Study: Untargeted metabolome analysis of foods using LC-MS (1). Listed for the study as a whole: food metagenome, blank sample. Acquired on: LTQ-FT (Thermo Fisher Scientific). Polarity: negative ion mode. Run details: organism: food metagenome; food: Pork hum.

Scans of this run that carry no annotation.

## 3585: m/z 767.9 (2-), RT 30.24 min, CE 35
M/Z,Abundance (%)
493.4,4
564.4,8
573.5,13
582.6,11
602.3,4
637.4,99
638.1,42
638.9,7
646.5,100
647.1,30
655.6,14
709.5,7
738.2,7
749.4,8
750.4,26
759.1,20
905.6,9
979.5,11
1068.7,4
1147.7,5
1222.7,7
1223.7,5

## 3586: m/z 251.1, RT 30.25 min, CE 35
M/Z,Abundance (%)
221.1,100

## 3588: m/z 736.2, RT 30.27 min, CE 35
M/Z,Abundance (%)
700.3,5
701.4,5
706.3,4
707.3,4
718.3,98
719.3,100

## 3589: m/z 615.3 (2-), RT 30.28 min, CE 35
M/Z,Abundance (%)
468.3,39
579.4,18
596.7,14
597.4,100
606.0,6

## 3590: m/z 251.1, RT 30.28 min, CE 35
M/Z,Abundance (%)
221.1,100

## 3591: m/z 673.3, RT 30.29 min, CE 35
M/Z,Abundance (%)
541.4,10
638.3,13
655.3,100

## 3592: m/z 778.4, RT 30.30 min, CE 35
M/Z,Abundance (%)
585.3,23
647.6,5
673.3,6
690.6,10
691.6,10
704.4,14
734.5,100
748.4,24
760.3,25
763.7,5

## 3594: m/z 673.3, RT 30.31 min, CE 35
M/Z,Abundance (%)
541.4,11
638.3,11
654.8,17
655.4,100

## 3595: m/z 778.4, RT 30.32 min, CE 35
M/Z,Abundance (%)
585.4,19
629.3,18
647.5,9
673.4,5
690.4,7
691.5,10
704.5,21
734.5,100
748.5,21
756.1,4
760.4,17

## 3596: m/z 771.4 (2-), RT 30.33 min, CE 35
M/Z,Abundance (%)
638.9,9
656.4,10
660.5,11
661.7,13
673.5,10
706.1,13
713.9,8
731.5,14
732.2,8
739.8,13
740.4,67
741.0,34
745.7,12
748.9,9
749.8,48
753.4,100
754.1,59
761.7,15
762.4,41
813.6,8
893.4,8
894.4,9

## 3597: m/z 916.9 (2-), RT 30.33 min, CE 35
M/Z,Abundance (%)
597.4,9
608.8,11
794.3,11
794.9,9
803.4,10
821.7,11
828.4,20
850.5,61
859.4,19
860.1,13
863.6,11
864.3,12
877.3,36
885.5,17
886.2,100
889.9,10
895.1,31
898.8,100
899.6,54
901.0,9
993.5,13
1218.6,14

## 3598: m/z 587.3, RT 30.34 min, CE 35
M/Z,Abundance (%)
427.4,5
428.4,4
437.3,12
453.3,13
454.3,4
472.3,26
551.2,9
552.3,60
568.8,26
569.4,100
570.5,4
